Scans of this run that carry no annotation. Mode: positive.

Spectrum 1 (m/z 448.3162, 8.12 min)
<peaks>
55.054/4
67.054/12
79.053/9
81.069/9
86.059/3
91.053/19
93.069/20
95.048/3
95.085/6
103.053/4
105.069/10
107.084/5
117.069/5
119.084/8
121.063/100
121.100/3
129.068/4
131.084/9
133.100/5
138.090/14
145.100/6
147.115/4
151.073/3
157.099/3
159.115/4
171.114/4
311.233/3
448.311/8
</peaks>

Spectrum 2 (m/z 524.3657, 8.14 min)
<peaks>
57.033/1
57.069/4
60.080/17
69.069/2
71.072/5
71.085/2
81.069/2
86.095/49
95.085/2
97.101/1
98.983/3
104.106/95
124.999/24
184.071/100
327.287/1
341.301/1
506.355/7
524.365/34
</peaks>

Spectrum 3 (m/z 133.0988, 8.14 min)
<peaks>
55.054/2
89.001/1
91.053/100
92.057/1
104.061/12
105.069/22
131.085/1
133.100/35
</peaks>

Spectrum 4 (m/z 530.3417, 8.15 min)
<peaks>
55.054/3
57.033/3
57.069/8
67.054/3
69.033/3
69.069/3
71.049/2
79.053/4
81.069/5
83.048/2
83.084/2
85.027/3
85.064/11
91.053/16
93.069/2
105.069/3
109.063/3
111.079/6
125.095/2
127.074/6
133.100/100
147.079/4
149.094/23
153.089/7
171.100/16
189.110/20
337.195/4
485.285/5
</peaks>

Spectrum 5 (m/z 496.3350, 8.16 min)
<peaks>
55.054/1
57.069/5
60.080/14
67.053/1
69.069/2
71.072/5
71.085/3
81.069/2
83.084/1
85.100/2
86.095/46
95.084/3
97.100/1
98.983/4
104.106/93
109.100/2
124.998/25
155.009/2
184.071/100
299.254/3
313.270/2
478.324/7
496.334/34
</peaks>

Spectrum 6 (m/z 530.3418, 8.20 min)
<peaks>
55.054/3
57.033/3
57.069/10
67.054/2
69.033/4
69.069/4
71.048/2
79.053/3
81.069/4
83.048/2
83.085/2
85.027/3
85.064/12
91.053/18
93.069/3
105.069/3
109.064/3
111.079/8
125.095/2
127.074/8
133.100/100
147.079/4
149.094/23
153.089/7
171.100/15
189.110/21
337.196/5
485.283/6
</peaks>

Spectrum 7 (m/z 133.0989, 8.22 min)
<peaks>
86.059/2
88.020/3
89.001/3
91.053/100
103.053/2
104.061/12
105.069/25
133.100/35
</peaks>

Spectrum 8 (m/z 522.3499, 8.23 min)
<peaks>
55.054/2
57.070/2
60.080/14
65.042/1
69.069/2
70.064/5
71.072/4
81.069/1
83.085/2
86.095/50
95.085/2
98.983/3
104.106/71
116.069/1
124.998/27
184.071/100
258.106/1
336.287/1
354.375/1
422.782/1
504.340/7
522.348/25
</peaks>

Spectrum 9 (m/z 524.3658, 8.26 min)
<peaks>
57.069/4
58.065/1
60.080/16
67.054/1
69.069/2
70.064/3
71.072/5
71.085/3
72.080/2
81.069/2
85.100/1
86.095/55
87.099/2
95.084/2
98.983/3
104.106/100
105.109/2
109.100/2
116.069/3
124.998/27
165.088/1
184.047/1
184.071/97
185.074/3
327.285/2
332.225/1
506.353/8
524.364/38
</peaks>

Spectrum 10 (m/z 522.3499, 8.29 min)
<peaks>
55.054/2
58.039/1
58.065/1
60.080/14
67.054/1
69.069/3
70.064/2
71.072/4
81.069/2
83.084/1
86.095/47
95.084/2
98.983/3
104.106/92
109.100/1
124.998/23
142.025/2
184.071/100
504.339/8
522.349/31
</peaks>

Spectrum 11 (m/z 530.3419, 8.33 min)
<peaks>
55.054/3
57.033/4
57.070/8
67.054/2
69.033/3
69.069/4
71.048/2
79.053/4
81.069/5
83.048/2
83.085/2
85.028/4
85.064/9
91.053/18
93.069/3
105.069/4
109.064/3
111.079/7
125.095/2
127.074/6
133.100/100
147.079/4
149.094/24
153.090/6
171.100/15
189.110/22
337.197/4
485.285/6
</peaks>

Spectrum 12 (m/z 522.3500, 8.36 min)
<peaks>
55.054/3
58.039/1
58.065/2
60.080/16
67.054/2
69.069/4
70.064/4
71.072/5
81.069/3
83.085/1
86.095/55
95.084/2
97.100/2
98.983/1
104.106/99
109.100/2
120.080/1
124.998/27
135.116/1
163.015/1
165.090/2
184.071/100
191.152/1
254.314/1
339.284/2
358.764/1
504.339/8
522.349/35
</peaks>

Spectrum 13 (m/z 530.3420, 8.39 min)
<peaks>
55.054/3
57.033/3
57.069/10
67.053/2
69.033/3
69.069/4
79.053/3
81.069/4
83.048/2
83.084/3
85.027/3
85.064/11
91.053/18
93.069/3
105.069/3
109.064/3
111.079/7
123.079/2
127.074/7
129.090/2
133.100/100
147.079/4
149.094/23
153.089/6
171.100/16
189.110/23
337.197/4
485.285/5
</peaks>

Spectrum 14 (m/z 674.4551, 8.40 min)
<peaks>
57.070/4
70.065/4
71.048/8
83.048/26
94.953/4
101.059/6
107.048/67
147.079/9
149.058/22
159.078/7
161.079/9
163.110/100
199.786/4
219.171/30
267.119/66
285.289/4
323.181/61
348.203/5
379.246/5
391.760/5
415.167/20
433.180/24
471.233/17
489.242/23
527.292/24
545.302/10
616.695/4
642.377/4
</peaks>

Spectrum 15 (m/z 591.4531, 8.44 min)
<peaks>
51.041/1
67.054/2
86.095/3
121.098/2
138.086/2
175.075/2
293.205/3
300.191/2
435.236/2
444.225/3
445.235/4
454.527/2
472.215/3
473.223/3
474.231/2
487.242/7
488.245/3
531.233/9
532.239/3
591.453/100
</peaks>

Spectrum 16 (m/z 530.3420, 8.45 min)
<peaks>
55.054/4
57.033/3
57.069/8
67.054/2
69.033/4
69.069/4
71.048/2
79.053/4
81.069/5
83.048/3
85.027/4
85.064/11
91.053/16
93.069/4
105.069/5
109.064/3
111.079/5
125.095/2
127.074/6
133.100/100
147.079/4
149.094/21
153.089/7
171.100/15
189.110/19
313.269/2
337.197/4
485.283/5
</peaks>

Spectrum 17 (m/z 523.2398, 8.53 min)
<peaks>
57.069/9
67.054/6
69.069/8
70.064/12
81.069/10
86.095/15
104.106/6
110.997/5
184.071/10
210.975/8
236.244/5
264.894/7
306.275/20
523.239/100
</peaks>

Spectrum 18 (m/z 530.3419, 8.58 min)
<peaks>
55.054/3
57.033/4
57.069/10
67.054/2
69.033/4
69.069/4
79.053/7
81.069/6
83.048/2
83.085/2
85.027/4
85.064/9
91.053/17
93.069/2
105.069/5
107.084/2
109.064/3
111.079/7
125.094/2
127.074/8
133.100/100
147.078/4
149.094/22
153.089/5
171.100/16
189.110/22
337.197/5
485.285/5
</peaks>

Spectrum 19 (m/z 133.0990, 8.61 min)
<peaks>
87.099/3
89.001/5
91.053/100
104.061/11
105.069/22
129.137/3
133.100/28
</peaks>

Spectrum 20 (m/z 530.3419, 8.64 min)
<peaks>
55.054/3
57.033/3
57.069/9
67.053/2
69.033/4
69.069/4
71.048/2
79.053/5
81.069/4
85.027/3
85.064/12
91.053/17
93.069/3
105.069/4
107.084/2
109.063/3
111.079/7
125.095/2
127.074/7
129.090/2
133.100/100
147.079/4
149.094/23
153.089/8
171.100/16
189.110/23
337.196/4
485.283/7
</peaks>

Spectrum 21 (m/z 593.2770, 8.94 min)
<peaks>
57.070/3
65.919/5
67.054/5
70.065/4
75.922/3
86.096/11
95.085/7
136.132/4
184.072/5
234.216/4
281.017/9
344.172/10
460.226/7
461.232/6
533.252/7
593.272/100
</peaks>

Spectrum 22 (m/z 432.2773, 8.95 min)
<peaks>
69.070/1
95.086/3
105.070/4
121.065/1
122.073/3
123.081/3
135.080/2
150.068/11
151.075/36
152.083/2
172.075/1
173.084/3
177.091/2
186.079/5
188.107/1
191.107/9
201.114/8
202.123/11
215.117/2
216.103/3
216.137/1
361.190/2
373.190/5
375.207/1
387.207/7
401.222/2
414.348/33
417.253/100
</peaks>

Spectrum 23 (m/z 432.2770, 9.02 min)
<peaks>
69.070/1
93.070/2
105.070/9
119.085/2
121.065/3
122.073/3
122.096/2
150.067/6
151.075/22
172.076/2
173.083/3
174.091/2
186.078/6
188.107/2
191.106/4
201.114/8
202.122/11
215.118/4
216.102/5
216.137/2
359.174/1
361.192/3
373.191/4
375.206/1
387.205/7
401.220/3
414.348/21
417.253/100
</peaks>

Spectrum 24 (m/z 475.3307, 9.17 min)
<peaks>
133.825/2
154.035/2
202.123/3
214.121/4
215.129/10
216.138/3
216.971/2
228.137/7
230.155/3
242.154/17
243.157/8
258.184/100
258.213/2
364.129/2
453.542/2
460.300/3
</peaks>

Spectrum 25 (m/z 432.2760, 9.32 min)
<peaks>
80.045/7
96.929/7
105.070/43
122.072/10
140.106/6
150.067/8
151.075/18
202.122/13
234.050/6
268.211/7
315.091/8
339.207/7
387.206/8
414.348/27
417.253/100
</peaks>

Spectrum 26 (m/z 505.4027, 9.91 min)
<peaks>
124.910/6
203.143/15
219.174/100
413.874/8
</peaks>

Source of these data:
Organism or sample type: Mus musculus
Instrument: Q Exactive
Sample: material: feces; method: Q Exactive; strain: C57BL/6J
Study: Hyperglycemic Gut Antibiotic Resilience
Tags: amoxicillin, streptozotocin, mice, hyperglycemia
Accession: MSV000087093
